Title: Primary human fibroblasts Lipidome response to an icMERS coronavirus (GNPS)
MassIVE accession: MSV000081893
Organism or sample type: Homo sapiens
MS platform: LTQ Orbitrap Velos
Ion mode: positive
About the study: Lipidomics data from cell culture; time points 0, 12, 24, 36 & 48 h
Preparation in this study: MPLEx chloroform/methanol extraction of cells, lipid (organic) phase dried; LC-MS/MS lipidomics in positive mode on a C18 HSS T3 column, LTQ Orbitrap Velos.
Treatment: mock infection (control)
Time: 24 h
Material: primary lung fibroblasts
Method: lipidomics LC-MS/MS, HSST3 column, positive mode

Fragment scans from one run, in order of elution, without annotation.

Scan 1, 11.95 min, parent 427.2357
[111.044, 2]
[129.055, 1]
[139.112, 1]
[140.107, 9]
[149.023, 48]
[181.065, 1]
[185.117, 1]
[193.049, 65]
[199.075, 8]
[203.127, 1]
[217.086, 47]
[261.112, 16]
[341.065, 100]
[359.076, 67]

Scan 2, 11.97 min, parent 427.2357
[140.022, 2]
[185.068, 5]
[193.006, 14]
[199.102, 3]
[217.147, 2]
[261.182, 2]
[269.188, 11]
[287.230, 3]
[297.239, 2]
[315.232, 8]
[341.055, 100]
[342.168, 5]
[359.161, 2]
[367.284, 3]
[391.146, 3]
[395.275, 3]
[409.269, 10]
[410.248, 5]

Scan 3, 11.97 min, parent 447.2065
[95.026, 1]
[147.117, 1]
[161.072, 1]
[165.031, 13]
[241.062, 4]
[297.125, 8]
[335.081, 1]
[353.187, 55]
[391.143, 27]
[447.205, 100]

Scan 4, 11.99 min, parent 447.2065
[297.185, 3]
[307.240, 3]
[312.213, 3]
[334.358, 2]
[335.196, 4]
[353.219, 55]
[371.226, 2]
[387.235, 3]
[389.304, 3]
[391.181, 100]
[392.055, 3]
[403.383, 3]
[411.387, 3]
[415.243, 3]
[428.439, 2]
[429.282, 20]
[430.285, 10]
[431.126, 33]

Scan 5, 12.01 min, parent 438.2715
[96.081, 12]
[97.084, 5]
[106.889, 3]
[291.195, 7]
[298.201, 33]
[301.683, 3]
[308.196, 14]
[309.200, 32]
[337.185, 4]
[338.232, 100]
[375.247, 29]
[382.260, 3]
[391.185, 2]
[392.255, 8]
[393.257, 58]

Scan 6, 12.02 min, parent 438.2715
[298.289, 3]
[338.302, 13]
[392.351, 2]
[393.338, 23]
[397.315, 2]
[421.333, 100]
[422.188, 2]

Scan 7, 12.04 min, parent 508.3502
[115.075, 9]
[116.107, 6]
[116.143, 9]
[135.080, 28]
[136.117, 6]
[152.073, 6]
[173.096, 14]
[175.947, 10]
[223.133, 100]
[242.935, 8]
[291.192, 9]
[309.206, 9]
[345.013, 7]
[443.987, 6]
[457.098, 6]
[489.952, 9]
[490.945, 29]
[508.351, 10]

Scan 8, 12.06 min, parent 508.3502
[223.120, 16]
[309.084, 1]
[319.287, 1]
[327.300, 1]
[396.401, 2]
[400.761, 1]
[421.282, 6]
[423.295, 1]
[431.298, 1]
[448.285, 2]
[450.422, 5]
[463.312, 1]
[472.335, 1]
[473.423, 2]
[476.341, 3]
[490.402, 24]
[491.360, 100]
[492.322, 1]

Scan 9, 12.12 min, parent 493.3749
[102.102, 54]
[215.130, 7]
[273.127, 8]
[380.395, 6]
[381.420, 8]
[392.345, 100]
[417.454, 20]
[433.241, 24]
[435.367, 32]
[437.269, 6]
[448.259, 18]
[449.471, 7]
[451.348, 6]
[457.433, 5]
[458.486, 6]
[461.485, 15]
[475.350, 63]
[476.292, 34]

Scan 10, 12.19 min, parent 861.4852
[371.338, 17]
[563.526, 43]
[654.733, 17]
[665.592, 15]
[676.820, 100]
[685.464, 16]
[691.668, 18]
[693.694, 18]
[711.490, 23]
[731.583, 23]
[773.743, 30]
[787.581, 22]
[801.485, 20]
[803.574, 30]
[817.741, 26]
[829.589, 59]
[843.568, 86]
[844.505, 31]

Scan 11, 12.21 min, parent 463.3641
[309.318, 6]
[343.219, 6]
[351.221, 13]
[361.188, 12]
[373.225, 8]
[376.255, 73]
[389.316, 7]
[390.238, 12]
[403.275, 36]
[405.310, 20]
[406.415, 6]
[407.198, 10]
[417.361, 11]
[427.392, 12]
[431.253, 30]
[445.241, 99]
[446.160, 100]
[446.765, 6]

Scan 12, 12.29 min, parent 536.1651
[147.065, 4]
[149.045, 51]
[167.055, 15]
[221.084, 11]
[223.063, 10]
[225.042, 4]
[239.095, 6]
[281.051, 62]
[297.083, 2]
[299.061, 100]
[326.965, 5]
[341.017, 9]
[344.976, 22]
[355.070, 3]
[359.028, 16]
[415.036, 47]
[423.316, 1]
[503.106, 4]

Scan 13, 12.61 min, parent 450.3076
[106.885, 5]
[123.080, 6]
[135.080, 12]
[161.097, 6]
[170.140, 7]
[191.106, 61]
[239.106, 16]
[283.109, 6]
[306.181, 10]
[308.196, 55]
[348.228, 47]
[366.238, 62]
[374.243, 32]
[377.261, 9]
[390.237, 8]
[392.253, 100]
[408.248, 7]
[432.279, 17]

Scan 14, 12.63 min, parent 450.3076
[191.159, 7]
[283.163, 6]
[285.162, 5]
[337.289, 3]
[348.263, 17]
[376.396, 3]
[377.392, 4]
[390.393, 8]
[392.264, 100]
[393.172, 4]
[394.140, 11]
[408.377, 10]
[409.237, 7]
[415.265, 16]
[418.233, 5]
[432.276, 57]
[433.220, 20]
[434.138, 3]

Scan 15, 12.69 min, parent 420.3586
[88.062, 51]
[183.160, 8]
[184.220, 11]
[318.137, 10]
[333.291, 18]
[334.400, 9]
[336.280, 13]
[350.298, 11]
[360.324, 13]
[362.323, 13]
[364.190, 8]
[376.294, 11]
[385.304, 11]
[388.356, 11]
[390.349, 9]
[402.326, 100]
[403.205, 43]
[405.400, 15]

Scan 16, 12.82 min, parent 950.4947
[287.132, 14]
[301.177, 30]
[315.210, 5]
[473.420, 8]
[487.343, 55]
[501.338, 30]
[615.447, 4]
[629.584, 3]
[673.475, 49]
[687.476, 100]
[688.373, 3]
[801.542, 8]
[815.640, 16]
[872.977, 3]
[873.607, 69]
[931.878, 3]
[932.842, 4]
[933.675, 7]

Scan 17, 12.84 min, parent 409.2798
[215.185, 11]
[281.287, 6]
[283.096, 21]
[287.222, 6]
[293.225, 6]
[321.314, 15]
[335.354, 11]
[349.267, 19]
[351.202, 15]
[353.332, 9]
[363.356, 13]
[365.377, 6]
[367.203, 8]
[373.383, 14]
[377.391, 16]
[390.277, 6]
[391.300, 100]
[392.312, 19]

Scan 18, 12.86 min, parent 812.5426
[208.007, 25]
[209.025, 1]
[341.290, 2]
[454.428, 2]
[526.521, 1]
[530.456, 1]
[605.656, 25]
[627.623, 100]
[628.630, 2]
[645.836, 2]
[714.720, 14]
[725.629, 41]
[754.696, 1]
[777.669, 1]
[780.456, 3]
[794.699, 8]
[795.624, 7]
[804.096, 1]

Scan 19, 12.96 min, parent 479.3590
[252.242, 3]
[321.379, 2]
[366.308, 6]
[367.323, 3]
[391.337, 3]
[392.316, 100]
[403.375, 2]
[405.300, 3]
[419.384, 11]
[420.504, 3]
[421.416, 10]
[423.388, 2]
[437.465, 2]
[443.511, 3]
[447.433, 3]
[460.717, 2]
[461.456, 20]
[462.372, 6]

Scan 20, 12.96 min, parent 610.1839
[105.070, 3]
[133.086, 2]
[149.045, 16]
[167.055, 5]
[221.084, 23]
[225.042, 3]
[227.200, 2]
[239.094, 17]
[266.999, 3]
[281.051, 13]
[285.009, 28]
[299.061, 21]
[344.976, 4]
[355.069, 100]
[400.984, 11]
[415.036, 10]
[418.995, 8]
[489.054, 3]

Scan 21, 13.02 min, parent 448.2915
[234.227, 1]
[246.166, 1]
[346.346, 3]
[364.242, 2]
[385.208, 1]
[388.331, 3]
[389.254, 2]
[390.291, 100]
[392.218, 3]
[393.111, 5]
[404.472, 2]
[406.298, 1]
[413.254, 2]
[416.360, 3]
[429.341, 2]
[430.357, 18]
[431.227, 14]
[432.119, 13]

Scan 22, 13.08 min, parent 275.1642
[149.141, 7]
[153.056, 10]
[163.195, 11]
[175.139, 6]
[187.113, 6]
[191.199, 14]
[201.130, 9]
[205.072, 16]
[215.140, 12]
[217.056, 14]
[219.023, 31]
[229.196, 42]
[231.270, 6]
[233.109, 34]
[239.176, 7]
[247.217, 31]
[257.130, 100]
[258.103, 12]

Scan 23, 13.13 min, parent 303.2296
[149.148, 9]
[181.175, 11]
[191.127, 6]
[201.143, 5]
[203.192, 7]
[217.267, 4]
[219.123, 7]
[229.170, 5]
[233.216, 9]
[243.254, 5]
[247.136, 22]
[257.220, 12]
[259.197, 5]
[261.266, 5]
[265.175, 5]
[275.258, 6]
[285.186, 54]
[303.233, 100]

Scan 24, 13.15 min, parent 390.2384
[223.141, 4]
[306.204, 100]
[307.169, 19]
[362.272, 6]
[372.304, 2]

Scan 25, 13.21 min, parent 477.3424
[102.120, 9]
[351.157, 6]
[365.293, 21]
[366.319, 5]
[390.240, 100]
[391.074, 5]
[401.372, 10]
[417.335, 14]
[419.417, 9]
[421.275, 5]
[433.428, 4]
[439.410, 14]
[441.367, 7]
[442.402, 5]
[445.358, 18]
[459.289, 48]
[460.359, 28]
[468.893, 9]

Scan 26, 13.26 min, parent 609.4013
[221.114, 2]
[227.231, 6]
[281.108, 2]
[355.082, 35]
[371.149, 2]
[548.310, 2]
[549.202, 7]
[551.534, 2]
[556.903, 1]
[577.330, 3]
[591.630, 5]
[592.564, 25]
[601.021, 100]
[602.057, 1]

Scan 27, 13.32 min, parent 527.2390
[102.091, 22]
[109.101, 3]
[123.041, 4]
[123.117, 5]
[137.098, 3]
[144.102, 21]
[181.084, 4]
[184.170, 7]
[195.098, 5]
[233.150, 100]
[255.123, 5]
[265.177, 23]
[277.178, 9]
[295.273, 4]
[302.197, 8]
[427.278, 5]
[465.300, 5]
[467.335, 4]

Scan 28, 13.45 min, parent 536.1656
[147.065, 3]
[149.045, 54]
[167.055, 15]
[221.084, 11]
[223.063, 10]
[225.042, 5]
[239.094, 7]
[281.051, 61]
[283.030, 1]
[297.082, 1]
[299.061, 100]
[326.965, 6]
[341.017, 8]
[344.976, 25]
[355.069, 3]
[359.028, 15]
[415.036, 40]
[503.107, 2]

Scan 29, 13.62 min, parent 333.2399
[149.111, 5]
[193.113, 3]
[233.144, 100]
[233.859, 5]
[251.231, 2]
[255.153, 8]
[257.195, 2]
[259.251, 2]
[263.225, 4]
[273.285, 7]
[275.174, 7]
[277.158, 3]
[287.240, 8]
[297.320, 4]
[303.265, 13]
[305.192, 2]
[315.225, 78]
[316.191, 4]

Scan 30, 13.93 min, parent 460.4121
[140.079, 9]
[209.191, 2]
[235.240, 1]
[321.309, 32]
[347.344, 7]
[348.300, 100]
[349.092, 5]
[403.312, 1]
[404.243, 5]
[442.329, 3]
[443.272, 3]

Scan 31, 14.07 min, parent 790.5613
[90.063, 18]
[117.054, 20]
[117.091, 9]
[121.065, 56]
[122.068, 13]
[131.070, 13]
[133.086, 100]
[134.089, 20]
[147.080, 25]
[149.095, 18]
[165.091, 14]
[168.138, 33]
[177.112, 16]
[247.205, 39]
[248.208, 31]
[291.230, 17]
[292.232, 10]
[423.190, 11]

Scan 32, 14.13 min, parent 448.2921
[93.069, 4]
[106.889, 5]
[127.864, 5]
[138.879, 4]
[140.143, 100]
[157.958, 5]
[207.101, 8]
[259.271, 5]
[276.087, 5]
[306.181, 11]
[306.825, 5]
[309.275, 15]
[336.290, 11]
[390.238, 23]
[420.391, 7]

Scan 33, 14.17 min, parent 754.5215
[90.063, 11]
[121.065, 22]
[122.068, 8]
[131.070, 9]
[133.086, 100]
[134.089, 29]
[147.080, 16]
[148.084, 8]
[165.091, 19]
[166.094, 9]
[177.112, 18]
[227.200, 18]
[233.190, 42]
[234.193, 34]
[235.196, 12]
[277.216, 45]
[278.219, 42]
[279.222, 19]

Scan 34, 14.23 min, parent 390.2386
[223.089, 4]
[306.195, 100]
[307.140, 20]
[362.267, 5]
[372.296, 2]

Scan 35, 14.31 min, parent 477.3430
[102.127, 2]
[365.389, 3]
[376.273, 2]
[389.457, 1]
[390.299, 100]
[391.290, 2]
[401.293, 1]
[403.322, 1]
[417.396, 3]
[418.381, 1]
[419.397, 2]
[441.365, 2]
[445.266, 8]
[458.516, 1]
[459.389, 11]
[460.371, 7]
[468.878, 10]

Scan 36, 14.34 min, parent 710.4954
[90.063, 16]
[121.065, 18]
[131.070, 9]
[133.086, 100]
[134.089, 26]
[135.090, 7]
[147.080, 19]
[148.084, 7]
[165.091, 16]
[166.094, 8]
[177.112, 21]
[178.114, 6]
[233.189, 30]
[234.193, 26]
[235.196, 12]
[277.216, 43]
[278.219, 37]
[279.222, 20]

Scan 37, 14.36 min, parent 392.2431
[223.110, 1]
[224.110, 1]
[290.184, 1]
[306.181, 13]
[307.184, 42]
[308.186, 57]
[309.171, 2]
[364.249, 2]
[374.242, 2]
[392.244, 100]

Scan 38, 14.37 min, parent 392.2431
[223.144, 2]
[224.190, 3]
[225.158, 1]
[289.219, 3]
[290.300, 4]
[306.235, 31]
[307.224, 100]
[308.212, 95]
[309.189, 15]
[362.369, 1]
[363.325, 4]
[364.292, 6]
[373.314, 1]
[374.318, 25]
[375.038, 1]

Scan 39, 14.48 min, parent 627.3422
[341.407, 60]
[439.407, 13]
[489.426, 89]
[497.484, 16]
[515.425, 23]
[539.591, 19]
[551.552, 11]
[553.493, 11]
[563.233, 13]
[567.498, 28]
[568.370, 10]
[569.456, 31]
[583.482, 13]
[591.536, 12]
[592.643, 10]
[595.390, 19]
[609.569, 100]
[610.508, 36]

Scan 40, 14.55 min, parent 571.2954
[107.049, 5]
[114.055, 2]
[133.065, 9]
[134.068, 5]
[135.080, 100]
[136.084, 51]
[137.086, 7]
[173.096, 10]
[174.099, 7]
[191.107, 2]
[192.109, 2]
[285.148, 19]
[286.151, 27]
[287.154, 14]
[325.180, 14]
[326.182, 27]
[327.186, 19]
[571.297, 16]

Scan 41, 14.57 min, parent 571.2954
[135.073, 55]
[136.051, 21]
[173.159, 12]
[265.135, 24]
[266.161, 26]
[284.253, 12]
[285.212, 73]
[286.188, 79]
[287.184, 34]
[325.241, 56]
[326.244, 100]
[327.254, 72]
[328.260, 50]
[329.260, 24]
[458.406, 14]
[459.457, 14]
[553.496, 24]
[554.484, 15]

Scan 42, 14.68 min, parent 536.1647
[133.086, 4]
[147.065, 4]
[149.045, 65]
[167.055, 19]
[221.084, 12]
[223.063, 8]
[225.042, 8]
[227.200, 17]
[228.204, 3]
[239.094, 8]
[281.051, 60]
[299.061, 100]
[326.965, 7]
[341.017, 7]
[344.976, 33]
[355.069, 3]
[359.028, 15]
[415.036, 20]

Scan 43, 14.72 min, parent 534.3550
[227.186, 15]
[228.084, 1]
[516.278, 2]
[517.583, 1]
[525.950, 100]

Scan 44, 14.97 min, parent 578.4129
[90.063, 26]
[95.086, 14]
[121.064, 29]
[133.086, 100]
[134.089, 43]
[135.089, 12]
[147.080, 15]
[165.091, 45]
[166.094, 18]
[177.112, 21]
[178.115, 12]
[209.116, 13]
[210.120, 15]
[233.189, 22]
[234.193, 24]
[277.216, 42]
[278.219, 49]
[279.222, 44]

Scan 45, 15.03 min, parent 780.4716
[321.295, 3]
[365.278, 4]
[691.353, 4]
[706.398, 4]
[720.452, 7]
[721.572, 7]
[722.616, 13]
[727.498, 4]
[734.272, 3]
[735.739, 4]
[736.895, 6]
[744.719, 6]
[745.581, 4]
[748.546, 10]
[762.723, 25]
[763.509, 100]
[764.382, 4]
[771.602, 4]

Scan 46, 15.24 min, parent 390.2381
[223.105, 4]
[306.199, 100]
[307.147, 18]
[362.232, 5]
[372.259, 2]

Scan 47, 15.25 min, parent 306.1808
[183.107, 15]
[184.233, 6]
[222.181, 48]
[223.087, 100]
[234.241, 6]
[235.222, 6]
[263.233, 6]
[264.248, 4]
[274.232, 3]
[278.240, 4]
[287.317, 7]
[288.221, 16]
[289.174, 4]

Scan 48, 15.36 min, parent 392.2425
[224.110, 1]
[225.113, 1]
[290.182, 1]
[306.181, 14]
[307.184, 45]
[308.186, 56]
[309.170, 1]
[364.249, 2]
[374.243, 2]
[392.244, 100]

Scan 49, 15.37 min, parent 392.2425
[223.176, 2]
[224.208, 3]
[289.330, 4]
[290.305, 5]
[306.255, 29]
[307.246, 100]
[308.235, 87]
[309.185, 13]
[335.349, 1]
[336.300, 1]
[363.356, 4]
[364.325, 6]
[373.340, 2]
[374.322, 26]
[390.364, 1]

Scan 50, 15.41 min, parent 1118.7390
[117.091, 11]
[121.065, 27]
[131.070, 14]
[133.086, 100]
[147.080, 18]
[149.095, 8]
[149.170, 6]
[156.145, 6]
[165.090, 10]
[177.112, 21]
[233.117, 6]
[247.205, 68]
[281.195, 6]
[291.231, 49]
[391.448, 7]
[576.233, 6]
[710.022, 6]
[800.459, 6]

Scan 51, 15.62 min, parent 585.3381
[103.039, 3]
[115.039, 2]
[123.117, 28]
[159.065, 3]
[176.091, 5]
[202.107, 7]
[216.122, 100]
[227.200, 5]
[242.138, 4]
[298.201, 5]
[324.216, 8]
[331.186, 5]
[371.217, 82]
[397.232, 4]
[416.227, 3]
[453.295, 2]
[538.336, 5]
[585.337, 87]

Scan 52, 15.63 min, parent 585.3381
[159.042, 2]
[216.116, 49]
[216.896, 1]
[227.242, 4]
[242.177, 1]
[255.243, 1]
[298.222, 8]
[324.348, 2]
[331.303, 4]
[370.300, 1]
[371.245, 100]
[372.287, 1]
[397.267, 3]
[416.296, 4]
[453.362, 6]
[538.414, 9]
[567.464, 7]
[568.424, 7]

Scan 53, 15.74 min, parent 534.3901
[90.063, 17]
[121.065, 20]
[133.086, 100]
[134.089, 36]
[165.090, 33]
[166.094, 23]
[177.111, 24]
[178.115, 15]
[209.117, 16]
[210.120, 14]
[233.190, 16]
[234.193, 18]
[277.216, 35]
[278.219, 42]
[279.222, 39]
[404.235, 23]
[405.237, 48]
[517.362, 42]

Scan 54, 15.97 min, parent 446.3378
[90.063, 9]
[121.064, 16]
[122.068, 9]
[133.086, 36]
[134.089, 17]
[135.090, 5]
[165.091, 20]
[166.094, 15]
[167.097, 8]
[209.117, 8]
[210.120, 9]
[211.122, 6]
[278.220, 8]
[279.223, 15]
[315.179, 15]
[316.183, 64]
[317.185, 100]
[429.311, 30]

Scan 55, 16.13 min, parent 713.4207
[115.039, 2]
[123.117, 15]
[159.065, 6]
[166.159, 4]
[176.091, 2]
[202.107, 3]
[216.123, 100]
[242.138, 6]
[285.181, 2]
[298.201, 25]
[324.217, 2]
[367.259, 1]
[416.228, 1]
[459.269, 2]
[499.301, 17]
[538.337, 1]
[581.379, 2]
[713.422, 21]

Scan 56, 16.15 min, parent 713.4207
[159.037, 4]
[216.094, 77]
[216.871, 2]
[242.142, 3]
[298.184, 63]
[367.378, 1]
[416.288, 13]
[459.265, 3]
[499.364, 100]
[500.200, 5]
[525.361, 3]
[538.420, 7]
[581.466, 56]
[677.446, 2]
[678.640, 2]
[695.522, 3]
[696.466, 2]
[704.598, 1]

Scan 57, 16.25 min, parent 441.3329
[195.241, 10]
[239.210, 10]
[269.304, 13]
[283.237, 15]
[325.291, 12]
[339.061, 13]
[367.365, 23]
[381.365, 32]
[383.384, 25]
[391.950, 79]
[395.369, 18]
[396.416, 10]
[397.362, 12]
[405.457, 20]
[406.288, 9]
[409.405, 20]
[423.207, 100]
[424.322, 61]

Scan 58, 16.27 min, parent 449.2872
[309.357, 2]
[337.147, 6]
[347.356, 3]
[361.399, 2]
[376.364, 3]
[386.725, 3]
[389.409, 5]
[391.301, 8]
[393.159, 100]
[394.048, 2]
[403.451, 4]
[405.456, 3]
[408.342, 3]
[413.502, 4]
[417.347, 4]
[431.434, 35]
[432.396, 10]
[433.203, 5]

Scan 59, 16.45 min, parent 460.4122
[140.097, 7]
[235.134, 1]
[300.695, 4]
[321.346, 32]
[347.299, 6]
[348.272, 100]
[349.160, 6]
[388.241, 2]
[400.260, 2]
[403.320, 2]
[404.218, 19]
[415.355, 2]
[425.279, 3]
[428.307, 2]
[442.484, 18]
[443.367, 24]
[451.216, 5]
[452.049, 1]

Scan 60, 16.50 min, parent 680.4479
[103.039, 100]
[104.042, 21]
[105.043, 7]
[121.065, 6]
[133.086, 4]
[147.065, 9]
[147.080, 4]
[148.069, 3]
[165.091, 8]
[166.094, 3]
[233.189, 10]
[234.193, 8]
[235.117, 4]
[235.196, 4]
[277.216, 15]
[278.219, 14]
[279.222, 8]
[578.351, 4]

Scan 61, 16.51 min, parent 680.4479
[191.126, 7]
[233.204, 6]
[235.127, 32]
[236.114, 20]
[237.086, 6]
[277.206, 28]
[278.227, 30]
[279.168, 24]
[280.137, 9]
[321.232, 14]
[322.245, 20]
[323.240, 15]
[549.384, 9]
[550.385, 31]
[551.377, 26]
[661.839, 6]
[662.556, 61]
[663.506, 100]

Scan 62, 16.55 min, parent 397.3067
[149.038, 6]
[225.205, 4]
[257.177, 5]
[267.107, 6]
[275.131, 4]
[285.219, 4]
[309.175, 9]
[323.272, 8]
[335.260, 4]
[337.186, 17]
[339.321, 6]
[341.188, 10]
[351.340, 5]
[361.311, 7]
[365.190, 8]
[378.307, 4]
[379.278, 100]
[380.246, 15]

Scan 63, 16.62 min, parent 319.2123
[123.152, 5]
[135.074, 7]
[137.130, 6]
[149.139, 12]
[163.086, 5]
[165.145, 7]
[169.157, 5]
[179.110, 9]
[191.189, 5]
[197.097, 71]
[207.074, 14]
[217.048, 5]
[245.253, 5]
[261.191, 8]
[263.142, 64]
[273.227, 9]
[283.209, 9]
[301.181, 100]

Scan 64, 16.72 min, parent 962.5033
[209.228, 4]
[227.220, 1]
[389.023, 1]
[493.307, 81]
[636.430, 2]
[650.393, 2]
[712.337, 1]
[777.498, 100]
[878.431, 2]
[891.656, 2]
[901.804, 2]
[908.926, 1]
[918.957, 1]
[927.921, 3]
[930.661, 2]
[943.635, 2]
[944.670, 15]
[945.605, 31]

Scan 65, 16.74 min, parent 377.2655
[123.080, 1]
[255.138, 1]
[263.161, 1]
[277.177, 1]
[292.201, 1]
[293.185, 1]
[294.189, 1]
[302.187, 1]
[303.189, 1]
[334.193, 1]
[347.254, 1]
[358.249, 1]
[359.250, 1]
[377.263, 100]

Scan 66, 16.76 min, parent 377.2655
[193.184, 3]
[234.168, 1]
[293.281, 1]
[317.256, 1]
[319.299, 1]
[321.253, 4]
[331.238, 2]
[341.354, 2]
[345.331, 100]
[359.327, 14]
[360.301, 1]

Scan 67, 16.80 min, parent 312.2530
[183.048, 100]
[183.775, 3]
[252.223, 1]
[256.204, 1]
[263.215, 4]
[266.263, 1]
[270.306, 3]
[276.254, 1]
[281.201, 9]
[284.310, 3]
[293.221, 1]
[294.225, 12]
[295.182, 5]

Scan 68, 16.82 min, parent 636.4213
[191.032, 5]
[235.074, 19]
[236.082, 14]
[237.073, 7]
[255.176, 4]
[277.227, 21]
[278.209, 18]
[279.160, 21]
[280.091, 7]
[281.177, 6]
[321.269, 8]
[322.251, 11]
[323.218, 12]
[324.203, 4]
[506.305, 20]
[507.330, 39]
[618.417, 14]
[619.438, 100]

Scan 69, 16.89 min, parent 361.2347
[163.120, 6]
[221.237, 8]
[233.196, 7]
[259.161, 6]
[262.983, 9]
[287.153, 5]
[291.250, 5]
[298.354, 10]
[301.277, 8]
[305.240, 17]
[315.192, 10]
[319.336, 7]
[325.333, 16]
[329.307, 8]
[333.298, 10]
[342.348, 8]
[343.245, 100]
[344.170, 12]

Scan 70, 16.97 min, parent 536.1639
[147.065, 3]
[149.045, 61]
[167.055, 18]
[221.084, 11]
[223.063, 8]
[225.043, 7]
[239.095, 8]
[281.051, 60]
[283.030, 2]
[285.010, 1]
[299.061, 100]
[326.965, 7]
[341.017, 7]
[344.976, 32]
[355.070, 3]
[359.028, 14]
[399.005, 1]
[415.036, 19]

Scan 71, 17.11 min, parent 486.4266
[140.165, 7]
[300.332, 6]
[347.389, 23]
[348.391, 10]
[373.385, 10]
[374.348, 100]
[375.308, 10]
[393.216, 16]
[393.966, 14]
[399.361, 6]
[401.278, 10]
[426.031, 7]
[427.363, 6]
[428.487, 6]
[441.329, 6]
[468.357, 25]
[469.299, 37]
[477.550, 8]

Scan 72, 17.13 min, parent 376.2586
[259.146, 19]
[260.189, 26]
[274.182, 41]
[275.182, 63]
[276.266, 5]
[291.248, 54]
[292.210, 100]
[293.160, 28]
[302.267, 14]
[317.245, 9]
[318.318, 29]
[319.230, 20]
[320.272, 5]
[331.341, 7]
[332.335, 8]
[341.279, 8]
[358.303, 60]
[359.328, 30]

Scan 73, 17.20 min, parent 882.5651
[102.091, 55]
[117.054, 4]
[123.117, 11]
[166.159, 10]
[184.169, 7]
[202.107, 8]
[216.123, 30]
[285.181, 6]
[298.201, 29]
[302.196, 7]
[385.269, 36]
[467.347, 18]
[499.301, 22]
[581.379, 14]
[585.373, 4]
[668.447, 20]
[699.404, 10]
[882.567, 100]

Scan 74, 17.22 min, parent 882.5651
[216.144, 9]
[298.178, 59]
[385.301, 50]
[416.353, 6]
[467.393, 84]
[499.382, 42]
[581.455, 95]
[585.540, 20]
[668.550, 80]
[699.504, 52]
[731.604, 13]
[750.634, 100]
[770.741, 14]
[795.612, 18]
[831.151, 25]
[857.640, 5]
[864.670, 11]
[865.732, 26]
